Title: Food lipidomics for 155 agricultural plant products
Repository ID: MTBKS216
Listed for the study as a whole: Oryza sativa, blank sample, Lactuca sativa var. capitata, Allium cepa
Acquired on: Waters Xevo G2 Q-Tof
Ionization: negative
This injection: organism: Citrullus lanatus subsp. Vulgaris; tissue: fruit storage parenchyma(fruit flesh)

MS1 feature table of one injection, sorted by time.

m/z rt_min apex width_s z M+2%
322.7155 8.15 3.4e2 4 - -
669.4393 8.15 3.2e2 1 - -
107.0219 8.15 1.8e2 3 - -
693.4458 8.16 2.0e2 3 - -
136.0500 8.16 2.4e2 6 - -
142.8829 8.17 3.7e2 2 - -
695.4582 8.17 2.1e2 3 - -
119.9472 8.17 1.7e2 1 - -
430.6388 8.17 2.4e2 3 - -
144.8822 8.18 4.5e2 4 - -
162.8395 8.18 1.9e2 2 - -
219.8434 8.18 4.0e2 3 - -
985.8128 8.18 2.8e2 2 - -
257.8213 8.19 5.4e2 2 - -
181.9379 8.19 2.0e2 2 - -
124.0517 8.19 1.8e2 3 - -
187.9452 8.20 2.1e2 2 - -
199.8031 8.20 3.2e2 2 - -
127.0516 8.20 2.6e2 2 - -
137.0100 8.20 2.1e2 3 - -
106.0391 8.21 3.7e2 2 - -
158.8924 8.21 1.6e2 2 - -
322.7147 8.21 5.2e2 1 - -
221.8425 8.21 3.0e2 4 - -
219.8478 8.22 4.6e2 2 - -
146.9686 8.22 4.4e2 4 - -
255.8239 8.22 2.7e2 2 - -
320.7158 8.23 4.8e2 2 - -
257.8183 8.23 2.2e2 3 - -
137.0364 8.24 2.2e2 2 - -
221.8473 8.24 4.9e2 2 - -
181.9398 8.24 2.7e2 2 - -
318.7175 8.24 2.6e2 3 - -
191.8543 8.24 1.5e2 1 - -
671.4715 8.25 3.4e2 2 - -
148.0509 8.25 2.6e2 3 - -
130.0392 8.25 2.0e2 3 - -
146.9649 8.25 4.3e2 2 - -
199.8061 8.25 3.4e2 3 - -
187.9385 8.25 3.2e2 2 - -
182.8392 8.25 2.3e2 2 - -
127.0511 8.25 2.2e2 2 - -
672.4667 8.26 1.8e2 3 - -
157.0520 8.26 2.4e2 2 - -
137.0087 8.26 1.6e2 7 - -
144.8821 8.27 4.5e2 6 - -
199.8044 8.27 4.0e2 2 - -
123.0556 8.28 3.1e2 3 - -
146.8803 8.28 1.6e2 3 - -
344.1884 8.28 2.3e2 1 - -
219.8419 8.29 3.6e2 3 - -
106.0449 8.29 1.6e2 2 - -
221.8387 8.30 3.8e2 2 - -
322.7091 8.30 3.3e2 2 - -
199.8102 8.30 3.1e2 1 - -
107.0246 8.30 1.9e2 4 - -
696.4752 8.30 1.5e2 3 - -
320.7227 8.31 3.6e2 6 - -
255.8233 8.31 3.2e2 2 - -
142.8830 8.31 2.6e2 3 - -
124.0550 8.32 1.9e2 3 - -
136.0491 8.32 2.8e2 2 - -
110.0403 8.32 2.1e2 2 - -
134.0364 8.33 3.0e2 4 - -
212.8806 8.33 1.8e2 2 - -
324.7140 8.33 1.9e2 4 - -
181.9407 8.34 2.2e2 2 - -
299.1983 8.35 5.2e2 4 - -
146.9635 8.35 4.5e2 1 - -
119.9457 8.35 3.3e2 2 - -
219.8476 8.35 4.2e2 2 - -
669.4501 8.35 2.9e2 6 - -
135.0493 8.35 1.7e2 2 - -
162.8407 8.36 2.2e2 4 - -
106.0399 8.36 2.9e2 3 - -
130.0392 8.36 2.1e2 2 - -
146.9672 8.37 4.1e2 1 - -
144.8790 8.37 3.9e2 2 - -
318.7156 8.37 3.0e2 2 - -
145.0448 8.37 1.6e2 2 - -
142.8840 8.38 2.6e2 5 - -
199.8044 8.38 4.0e2 3 - -
125.0325 8.38 1.7e2 3 - -
673.4699 8.38 1.6e2 3 - -
671.4646 8.39 4.0e2 4 - -
255.8221 8.40 2.8e2 3 - -
189.8610 8.40 1.7e2 2 - -
693.4442 8.40 2.8e2 1 - -
127.0523 8.40 1.6e2 1 - -
199.8061 8.40 4.4e2 5 - -
148.0553 8.40 2.2e2 5 - -
123.0551 8.41 3.8e2 1 - -
197.8124 8.41 3.5e2 2 - -
136.0490 8.41 2.1e2 3 - -
299.1966 8.42 3.7e2 2 - -
100.9378 8.42 3.6e2 3 - -
243.9044 8.43 2.4e2 2 - -
121.0430 8.43 2.2e2 4 - -
218.8829 8.43 2.1e2 2 - -
430.6247 8.43 2.1e2 2 - -
669.4567 8.43 3.6e2 3 - -
322.7148 8.43 3.6e2 1 - -
255.8190 8.43 2.2e2 2 - -
671.4670 8.43 2.9e2 7 - -
257.8149 8.44 2.3e2 3 - -
322.7110 8.45 3.1e2 2 - -
318.7139 8.45 2.2e2 2 - -
324.7127 8.45 2.0e2 2 - -
136.0521 8.45 1.8e2 2 - -
221.8458 8.46 3.0e2 3 - -
180.8616 8.46 2.3e2 1 - -
187.9411 8.47 3.0e2 2 - -
199.8025 8.48 2.6e2 4 - -
146.9660 8.48 4.8e2 3 - -
669.4467 8.48 4.3e2 2 - -
112.9989 8.48 1.5e2 3 - -
219.8464 8.49 5.2e2 3 - -
158.9722 8.49 4.5e2 3 - -
144.8820 8.49 5.2e2 7 - -
182.8417 8.50 1.8e2 2 - -
693.4417 8.50 2.2e2 1 - -
162.8399 8.51 2.3e2 2 - -
695.4724 8.51 2.1e2 2 - -
324.7168 8.51 1.6e2 2 - -
255.8254 8.52 3.0e2 3 - -
110.0416 8.52 1.8e2 3 - -
127.0462 8.52 1.6e2 2 - -
142.8831 8.53 3.2e2 3 - -
124.0496 8.53 1.9e2 3 - -
134.0368 8.53 2.6e2 3 - -
732.4365 8.53 2.3e2 1 - -
669.4582 8.53 2.1e2 2 - -
199.8042 8.54 3.0e2 2 - -
257.8160 8.54 2.9e2 2 - -
485.2810 8.54 1.8e2 2 - -
320.7143 8.55 4.9e2 2 - -
219.8461 8.55 4.5e2 6 - -
322.7152 8.55 3.5e2 4 - -
107.0255 8.56 2.4e2 3 - -
139.0068 8.56 1.6e2 2 - -
221.8457 8.57 3.7e2 2 - -
148.0524 8.57 1.7e2 4 - -
299.1999 8.58 4.4e2 3 - -
130.0412 8.58 1.6e2 3 - -
134.0326 8.58 2.2e2 2 - -
255.8208 8.58 4.0e2 3 - -
671.4642 8.58 3.1e2 3 - -
121.0417 8.59 2.6e2 1 - -
106.0414 8.60 2.5e2 2 - -
162.8389 8.60 1.5e2 2 - -
136.0523 8.60 2.1e2 4 - -
322.7208 8.60 3.3e2 2 - -
182.8370 8.60 1.5e2 3 - -
144.8848 8.61 2.3e2 2 - -
669.4464 8.61 2.2e2 2 - -
146.8792 8.61 2.6e2 3 - -
100.9338 8.62 5.5e2 4 - -
199.8038 8.62 2.7e2 1 - -
299.2035 8.63 5.1e2 3 - -
221.8407 8.63 3.5e2 7 - -
134.0382 8.63 2.9e2 2 - -
695.4672 8.63 3.1e2 2 - -
123.0580 8.63 3.0e2 1 - -
112.9958 8.63 1.6e2 2 - -
320.7152 8.64 3.0e2 2 - -
123.0544 8.64 1.8e2 2 - -
195.8095 8.65 4.4e2 3 - -
219.8456 8.65 3.5e2 1 - -
199.8038 8.65 2.9e2 2 - -
148.0521 8.65 1.7e2 2 - -
669.4433 8.65 2.2e2 3 - -
134.0349 8.65 1.6e2 4 - -
120.0577 8.66 2.1e2 2 - -
110.0420 8.67 2.4e2 1 - -
257.8148 8.67 1.9e2 2 - -
320.7123 8.68 3.5e2 3 - -
110.0387 8.68 1.6e2 3 - -
428.6246 8.68 2.1e2 2 - -
671.4693 8.68 3.6e2 6 - -
142.8812 8.69 2.8e2 8 - -
297.8723 8.70 2.2e2 2 - -
146.8798 8.70 1.5e2 2 - -
121.0434 8.70 2.2e2 2 - -
106.0438 8.71 2.3e2 3 - -
100.9304 8.72 5.2e2 2 - -
121.0399 8.72 2.6e2 2 - -
136.0511 8.72 1.8e2 2 - -
146.9649 8.72 4.3e2 2 - -
123.0554 8.72 1.7e2 4 - -
144.8842 8.73 3.4e2 5 - -
106.0393 8.73 1.5e2 2 - -
180.8607 8.74 1.8e2 3 - -
697.4737 8.74 1.6e2 1 - -
119.0270 8.74 1.6e2 2 - -
671.4558 8.74 4.3e2 3 - -
195.8111 8.75 4.9e2 3 - -
320.7183 8.75 4.8e2 7 - -
261.8988 8.75 1.9e2 2 - -
174.9565 8.75 1.7e2 2 - -
162.8963 8.76 2.4e2 2 - -
142.8835 8.76 3.7e2 8 - -
255.8241 8.76 3.7e2 2 - -
134.0380 8.77 2.0e2 2 - -
158.9767 8.79 4.5e2 8 - -
107.0240 8.79 1.9e2 1 - -
130.0424 8.79 2.1e2 2 - -
324.7174 8.80 2.2e2 3 - -
693.4633 8.80 2.2e2 1 - -
121.0413 8.80 2.0e2 3 - -
195.8135 8.80 5.2e2 2 - -
144.8815 8.80 4.8e2 3 - -
199.8042 8.80 2.6e2 3 - -
157.9325 8.80 1.6e2 2 - -
124.0530 8.81 1.7e2 1 - -
219.8469 8.81 4.7e2 3 - -
255.8240 8.81 3.7e2 1 - -
221.8395 8.81 2.3e2 2 - -
182.8370 8.81 2.3e2 8 - -
106.0432 8.82 2.2e2 4 - -
696.4727 8.82 1.5e2 2 - -
243.8997 8.82 3.1e2 2 - -
697.4757 8.82 2.1e2 2 - -
127.0505 8.82 1.8e2 2 - -
693.4434 8.83 2.2e2 2 - -
195.8101 8.83 5.1e2 2 - -
322.7114 8.83 3.8e2 5 - -
144.8850 8.84 4.2e2 2 - -
485.2826 8.84 2.0e2 3 - -
670.4518 8.84 3.3e2 1 - -
181.9359 8.84 2.7e2 2 - -
136.0515 8.84 1.7e2 5 - -
139.0081 8.84 1.6e2 2 - -
187.9459 8.84 2.9e2 4 - -
100.9354 8.85 3.2e2 3 - -
146.9693 8.85 3.8e2 3 - -
257.8205 8.86 3.2e2 3 - -
243.8960 8.86 2.8e2 2 - -
148.0526 8.86 1.8e2 4 - -
121.0399 8.87 2.0e2 2 - -
128.0382 8.87 1.7e2 2 - -
320.7122 8.87 3.0e2 2 - -
106.0394 8.87 2.8e2 5 - -
144.8773 8.88 5.1e2 2 - -
324.7144 8.89 2.6e2 4 - -
185.9081 8.89 2.4e2 2 - -
221.8440 8.89 3.1e2 1 - -
137.0044 8.89 2.0e2 2 - -
318.7164 8.89 1.9e2 2 - -
255.8244 8.90 2.5e2 4 - -
123.0545 8.91 2.3e2 4 - -
130.0435 8.92 3.0e2 3 - -
695.4625 8.92 1.5e2 2 - -
144.8774 8.92 3.4e2 2 - -
219.8447 8.92 3.3e2 3 - -
106.0415 8.93 2.8e2 1 - -
221.8448 8.93 2.4e2 1 - -
224.9007 8.93 1.5e2 2 - -
199.8062 8.93 3.3e2 7 - -
195.8118 8.94 4.6e2 4 - -
322.7166 8.94 4.5e2 2 - -
257.8193 8.94 2.7e2 1 - -
187.9454 8.94 2.2e2 2 - -
671.4748 8.95 2.8e2 2 - -
107.0276 8.95 2.7e2 1 - -
162.8369 8.95 1.5e2 4 - -
162.8941 8.95 1.9e2 1 - -
320.7157 8.95 3.9e2 2 - -
123.0583 8.95 2.2e2 3 - -
136.0509 8.96 2.7e2 2 - -
669.4446 8.96 2.9e2 2 - -
293.1785 8.96 1.7e2 2 - -
245.9483 8.97 2.6e2 2 - -
671.4589 8.97 2.3e2 2 - -
189.8643 8.97 1.9e2 3 - -
142.8836 8.97 4.6e2 3 - -
133.0440 8.97 2.6e2 2 - -
243.8953 8.97 4.5e2 2 - -
243.8993 8.98 3.7e2 3 - -
144.8825 8.98 2.8e2 3 - -
430.6316 8.98 1.7e2 2 - -
669.4586 8.99 2.8e2 4 - -
671.4725 8.99 2.7e2 1 - -
123.0171 8.99 1.7e2 1 - -
696.4748 8.99 1.5e2 3 - -
187.9444 9.00 4.5e2 1 - -
319.2264 9.00 1.9e2 3 - -
199.8083 9.01 3.9e2 1 - -
181.9415 9.01 1.7e2 3 - -
219.8471 9.01 4.1e2 4 - -
134.0354 9.01 3.4e2 3 - -
144.8823 9.02 4.0e2 7 - -
127.0515 9.02 1.7e2 2 - -
119.9460 9.02 1.6e2 3 - -
120.0516 9.02 3.9e2 1 - -
137.0348 9.03 2.7e2 2 - -
695.4748 9.03 2.1e2 6 - -
199.8068 9.03 4.4e2 2 - -
139.0072 9.03 1.7e2 2 - -
671.4486 9.04 3.5e2 2 - -
130.0386 9.04 2.5e2 2 - -
182.8370 9.04 2.2e2 3 - -
322.7105 9.05 3.9e2 5 - -
100.9361 9.05 3.9e2 3 - -
257.8166 9.05 3.1e2 3 - -
318.7205 9.05 1.9e2 2 - -
669.4533 9.06 5.2e2 1 - -
146.9656 9.06 5.2e2 5 - -
158.9759 9.06 4.6e2 8 - -
138.0200 9.06 2.2e2 5 - -
320.7191 9.06 3.8e2 3 - -
124.0524 9.06 3.4e2 2 - -
219.8448 9.06 5.0e2 5 - -
136.0480 9.06 2.6e2 3 - -
127.0511 9.06 1.8e2 2 - -
299.2027 9.07 5.3e2 3 - -
130.0431 9.09 1.9e2 2 - -
142.8809 9.09 3.3e2 4 - -
139.0051 9.10 2.8e2 2 - -
322.7131 9.11 4.2e2 2 - -
107.0240 9.11 2.0e2 3 - -
199.8052 9.12 3.4e2 4 - -
672.4763 9.13 2.0e2 2 - -
257.8179 9.14 2.5e2 3 - -
320.7191 9.14 4.7e2 3 - -
152.0459 9.14 2.5e2 1 - -
130.0395 9.14 1.7e2 2 - -
671.4806 9.14 2.7e2 2 - -
106.0441 9.14 1.6e2 2 - -
144.8804 9.15 3.0e2 2 - -
123.0564 9.15 2.2e2 4 - -
195.8140 9.16 5.2e2 2 - -
697.4797 9.16 3.6e2 1 - -
148.0524 9.16 2.9e2 3 - -
180.8574 9.16 2.3e2 2 - -
669.4512 9.16 1.7e2 1 - -
182.8420 9.16 1.7e2 1 - -
219.8482 9.17 2.8e2 2 - -
159.9719 9.17 1.6e2 1 - -
257.8236 9.18 2.2e2 2 - -
324.7122 9.18 2.4e2 2 - -
119.0221 9.18 1.6e2 2 - -
139.0091 9.19 2.2e2 2 - -
219.8427 9.19 4.1e2 5 - -
195.8113 9.20 4.7e2 3 - -
695.4639 9.20 1.6e2 4 - -
142.8825 9.21 2.5e2 2 - -
199.8089 9.21 2.1e2 2 - -
377.2757 9.21 2.7e2 3 - -
158.9725 9.21 2.6e2 3 - -
485.2868 9.22 2.3e2 1 - -
144.8843 9.22 3.8e2 5 - -
671.4737 9.22 3.1e2 2 - -
199.8041 9.22 2.5e2 2 - -
695.4766 9.22 1.6e2 1 - -
139.0059 9.22 1.5e2 2 - -
124.0525 9.23 1.6e2 3 - -
221.8456 9.24 3.6e2 2 - -
134.0347 9.24 2.4e2 2 - -
324.7134 9.24 2.4e2 4 - -
158.9769 9.25 5.5e2 4 - -
130.0427 9.25 2.8e2 2 - -
245.9467 9.25 2.2e2 3 - -
106.0405 9.26 4.2e2 1 - -
695.4703 9.26 3.8e2 2 - -
187.9447 9.26 3.1e2 2 - -
123.0561 9.26 3.7e2 2 - -
142.8817 9.27 3.5e2 7 - -
671.4647 9.27 2.7e2 2 - -
195.8107 9.27 4.6e2 5 - -
148.0554 9.27 2.2e2 3 - -
231.9312 9.27 2.0e2 2 - -
159.9834 9.27 1.6e2 3 - -
144.8804 9.28 4.2e2 6 - -
199.8057 9.28 3.1e2 2 - -
243.8995 9.28 2.6e2 2 - -
669.4356 9.28 2.4e2 3 - -
322.7140 9.28 4.9e2 7 - -
221.8398 9.28 3.8e2 3 - -
150.0645 9.29 2.4e2 3 - -
136.0509 9.29 2.2e2 3 - -
148.0484 9.29 2.0e2 1 - -
151.0506 9.29 2.2e2 1 - -
221.8452 9.30 2.6e2 3 - -
180.8593 9.30 1.9e2 4 - -
670.4494 9.30 1.7e2 2 - -
320.7168 9.30 4.5e2 3 - -
119.9509 9.30 2.1e2 2 - -
130.0390 9.30 1.6e2 3 - -
137.0337 9.31 1.7e2 7 - -
322.7149 9.32 4.3e2 2 - -
322.7190 9.32 4.4e2 2 - -
181.9411 9.32 1.7e2 2 - -
201.9536 9.33 2.8e2 2 - -
219.8453 9.34 4.7e2 4 - -
669.4532 9.34 3.2e2 4 - -
318.7201 9.34 2.1e2 2 - -
673.4768 9.34 1.7e2 2 - -
130.0438 9.34 1.6e2 2 - -
695.4635 9.34 3.6e2 2 - -
162.8911 9.34 1.8e2 2 - -
